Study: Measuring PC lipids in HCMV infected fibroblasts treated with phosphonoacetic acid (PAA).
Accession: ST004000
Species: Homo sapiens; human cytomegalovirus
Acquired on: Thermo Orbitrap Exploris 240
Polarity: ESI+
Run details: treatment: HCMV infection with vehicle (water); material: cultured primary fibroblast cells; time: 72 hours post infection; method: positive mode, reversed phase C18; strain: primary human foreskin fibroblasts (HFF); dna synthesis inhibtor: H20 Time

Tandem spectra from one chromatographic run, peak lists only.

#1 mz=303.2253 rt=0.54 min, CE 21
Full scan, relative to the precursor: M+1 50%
50.9665 18
51.9687 18
63.0891 21
69.8959 18
93.0575 19
102.1277 66
154.0418 18
176.8314 19
202.0783 100
203.0851 22

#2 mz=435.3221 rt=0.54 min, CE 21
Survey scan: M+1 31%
66.7810 14
93.8386 16
99.4855 17
169.2059 15
194.2802 14
202.0777 100
202.0882 14
202.6412 15

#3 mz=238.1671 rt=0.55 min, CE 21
85.0577 5
100.0948 5
131.0854 15
132.0890 19
138.1820 7
141.8410 5
160.1823 5
177.8471 7
202.0778 36
203.1124 6
218.1763 6
238.1671 100

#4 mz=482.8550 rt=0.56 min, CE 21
80.9479 26
192.1148 20
202.0777 100
203.0823 18

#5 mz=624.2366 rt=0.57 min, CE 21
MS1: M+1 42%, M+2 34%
69.9552 15
95.9398 13
96.9590 14
203.0855 100
221.0853 18
239.0955 25
295.1026 26
369.1221 22
602.5837 14
624.2359 29

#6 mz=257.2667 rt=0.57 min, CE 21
120.9240 8
199.1737 10
257.2671 100

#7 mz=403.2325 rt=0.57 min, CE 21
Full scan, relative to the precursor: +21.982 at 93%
57.9224 83
65.8851 100
179.0636 76
344.9501 78

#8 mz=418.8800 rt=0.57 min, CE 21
56.0017 85
69.0363 83
85.0571 89
85.1073 86
107.8574 87
158.8168 90
231.9431 100
418.8819 99

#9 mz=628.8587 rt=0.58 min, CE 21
72.0168 50
158.9640 100
251.7904 67
276.1072 53
455.5383 52
492.8866 54
517.0917 58

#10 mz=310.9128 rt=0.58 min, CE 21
50.0806 44
71.0535 40
109.9532 43
138.0807 43
154.8741 45
183.8397 46
207.1857 100

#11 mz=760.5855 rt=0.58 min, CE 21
132.0356 22
149.0449 45
184.0734 91
202.1331 21
222.0874 19
225.0432 20
281.0513 49
299.0621 100
300.0639 45
301.0611 27
355.0713 31
359.0301 35
361.0262 25
379.8615 20
417.0371 40
431.0847 49
451.1693 26
505.1045 56
513.0186 22
584.8103 22
625.0318 24
663.9896 23
734.1346 20

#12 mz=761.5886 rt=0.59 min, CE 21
86.9918 11
203.0856 100
204.9297 9
212.0916 10
241.2888 10
281.0521 12
283.0486 11
295.7679 10
299.0622 11
300.0634 12
345.1430 9
356.0698 10
357.0673 15
358.0640 9
417.0360 10
442.2041 11
761.5878 24

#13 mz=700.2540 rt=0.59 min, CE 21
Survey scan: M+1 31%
79.9189 81
156.1028 77
175.0940 77
177.8624 99
193.0747 80
204.2318 85
252.8463 81
279.1570 100
524.5742 82
697.5389 81

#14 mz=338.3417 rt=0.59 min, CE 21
51.9089 12
83.8926 13
231.1978 15
332.7932 12
335.1620 16
338.3416 100

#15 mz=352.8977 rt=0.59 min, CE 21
51.9828 80
58.0858 76
83.1102 77
127.0707 72
160.1863 89
194.0297 83
215.1720 81
226.1260 77
279.8319 100
325.8369 78

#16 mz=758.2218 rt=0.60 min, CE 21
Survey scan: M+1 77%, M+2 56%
96.9217 3
126.1311 2
149.0445 9
177.0647 3
191.1479 2
193.0844 2
213.1829 3
221.0840 6
225.0433 6
239.0952 4
246.9745 2
281.0506 13
299.0618 28
319.7856 3
341.0184 7
355.0704 15
359.0278 12
391.7665 3
415.0361 17
429.0887 16
503.1058 9
594.3113 3
758.2208 100

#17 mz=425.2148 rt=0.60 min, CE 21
61.9835 20
62.9335 17
90.9768 25
107.8772 18
118.0539 19
158.9641 98
399.8988 16
425.2139 100

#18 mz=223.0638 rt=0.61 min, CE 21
149.0235 16
203.0854 82
215.0840 12
223.0635 100

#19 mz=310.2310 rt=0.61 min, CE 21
93.8778 23
108.0021 17
207.1855 32
248.1040 18
291.2021 20
310.2319 100

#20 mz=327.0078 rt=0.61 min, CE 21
94.0111 19
109.0111 17
203.0859 100
209.8057 21

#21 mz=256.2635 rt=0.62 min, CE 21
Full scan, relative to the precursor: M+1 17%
73.0510 2
80.9307 2
152.8583 1
157.0796 2
171.8941 2
194.0091 11
203.0849 10
236.8745 1
249.7757 2
256.2633 100

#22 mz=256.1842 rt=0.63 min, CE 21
102.1392 2
108.8582 2
194.0093 14
256.1842 100

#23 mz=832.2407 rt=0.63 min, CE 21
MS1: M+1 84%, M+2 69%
109.9462 7
114.0411 5
149.0448 9
202.0898 9
221.0849 7
281.0506 10
285.0091 8
299.0621 20
355.0697 57
382.3191 6
415.0365 16
429.0874 6
832.2407 100

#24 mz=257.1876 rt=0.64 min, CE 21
86.0655 17
98.9392 13
173.9842 15
257.1875 100

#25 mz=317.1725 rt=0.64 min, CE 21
74.8907 38
102.1273 93
202.0899 79
273.8377 39
299.1611 46
317.1720 100

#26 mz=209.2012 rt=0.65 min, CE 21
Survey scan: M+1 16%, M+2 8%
53.0115 2
118.9604 2
149.0233 2
209.2012 100

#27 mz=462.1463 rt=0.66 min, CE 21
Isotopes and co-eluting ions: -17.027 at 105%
58.6801 75
60.1899 89
72.5194 82
92.7355 80
96.7554 79
120.3829 76
126.0619 78
140.4466 91
146.6888 85
170.4355 83
241.3635 83
265.9694 83
325.0570 96
410.5361 100

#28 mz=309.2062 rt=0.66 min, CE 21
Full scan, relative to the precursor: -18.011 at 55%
76.0331 36
84.9287 38
130.1160 37
164.0820 38
309.2045 100

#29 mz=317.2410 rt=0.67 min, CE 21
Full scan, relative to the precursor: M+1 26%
64.9943 17
69.9777 17
90.0026 16
102.1278 44
120.9567 16
203.0850 100

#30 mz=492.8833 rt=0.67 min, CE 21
102.1277 100
158.9643 20
425.8723 9
492.8845 10

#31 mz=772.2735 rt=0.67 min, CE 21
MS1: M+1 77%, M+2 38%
117.8522 18
135.0634 17
203.0850 100
221.0842 19
266.8553 18
307.0656 17
458.5349 16
511.7460 15
663.3258 15
772.2715 50

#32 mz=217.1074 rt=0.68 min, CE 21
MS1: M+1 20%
56.9949 6
60.0258 6
111.1466 7
118.8513 7
155.0703 20
157.0591 6
173.0808 21
195.1949 6
217.1057 100

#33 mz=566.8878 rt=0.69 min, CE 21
92.1225 17
111.8967 14
203.0855 100
351.3454 16
373.1687 13
386.7849 15
403.4017 15

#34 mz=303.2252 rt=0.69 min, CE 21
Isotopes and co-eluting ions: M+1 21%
62.9644 37
63.5186 35
102.1278 100
115.2758 34
171.9728 41

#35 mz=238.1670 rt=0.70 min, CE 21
131.0855 15
132.0617 6
132.0889 10
238.1674 100

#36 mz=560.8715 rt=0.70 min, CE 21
74.9775 32
107.0111 42
113.0918 36
158.9642 100
288.9228 54
369.2912 38

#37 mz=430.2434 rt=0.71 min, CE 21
86.9310 39
98.9841 59
111.9792 32
158.9642 100
202.9814 35
294.8792 36
360.0271 38
400.4407 34
430.2399 54

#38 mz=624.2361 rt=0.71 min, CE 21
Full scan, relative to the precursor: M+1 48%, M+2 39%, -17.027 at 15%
125.9805 12
203.0850 100
221.0842 16
292.8093 13
295.1025 24
369.1226 25
488.8193 13
624.2360 40

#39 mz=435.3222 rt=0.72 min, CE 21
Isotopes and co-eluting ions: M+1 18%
165.0163 94
166.8115 100
198.8632 77
300.8971 81

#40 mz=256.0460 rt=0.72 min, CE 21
62.0089 7
108.0890 8
122.9193 8
194.0089 68
256.0459 100

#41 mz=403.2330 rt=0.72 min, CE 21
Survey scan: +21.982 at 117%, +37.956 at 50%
82.0626 77
228.9935 100
230.9497 72
322.2789 79

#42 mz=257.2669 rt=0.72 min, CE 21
77.8736 7
107.0291 8
145.0440 7
145.8458 7
203.0857 57
246.9122 9
257.2667 100

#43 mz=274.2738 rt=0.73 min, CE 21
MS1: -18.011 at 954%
88.8948 17
100.0883 13
122.9717 12
274.2743 100

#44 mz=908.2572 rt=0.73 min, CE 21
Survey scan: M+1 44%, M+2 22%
96.9261 18
153.8667 18
156.8017 18
202.0777 100
203.0848 23
262.3267 19
286.9765 18

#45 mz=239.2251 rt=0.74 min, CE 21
102.1278 84
109.8982 23
122.0932 26
133.0648 23
148.0462 24
202.0778 100
203.0852 41

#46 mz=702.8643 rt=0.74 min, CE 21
100.9833 86
115.8468 87
127.9173 100
390.3560 85
423.1450 90
444.5270 90

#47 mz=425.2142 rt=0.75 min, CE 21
64.9775 15
124.9368 15
158.9641 90
202.0780 99
288.9225 24
301.2128 18
355.0629 15
425.2149 100

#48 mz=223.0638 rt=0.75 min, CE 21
50.9653 15
52.9204 14
57.0701 14
86.9806 13
149.0227 17
187.8024 15
202.0775 100
223.0639 70

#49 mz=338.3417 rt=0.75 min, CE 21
56.9539 10
57.0309 9
67.0038 10
162.9241 10
202.0777 71
228.1229 10
338.3422 100

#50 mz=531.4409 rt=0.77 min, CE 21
125.9405 16
202.0779 100
202.2183 16
203.0819 26
352.2695 17
355.0876 17
492.9969 15

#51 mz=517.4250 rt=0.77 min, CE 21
202.0779 100
203.0844 21
305.7208 22
388.8127 18
508.9639 20
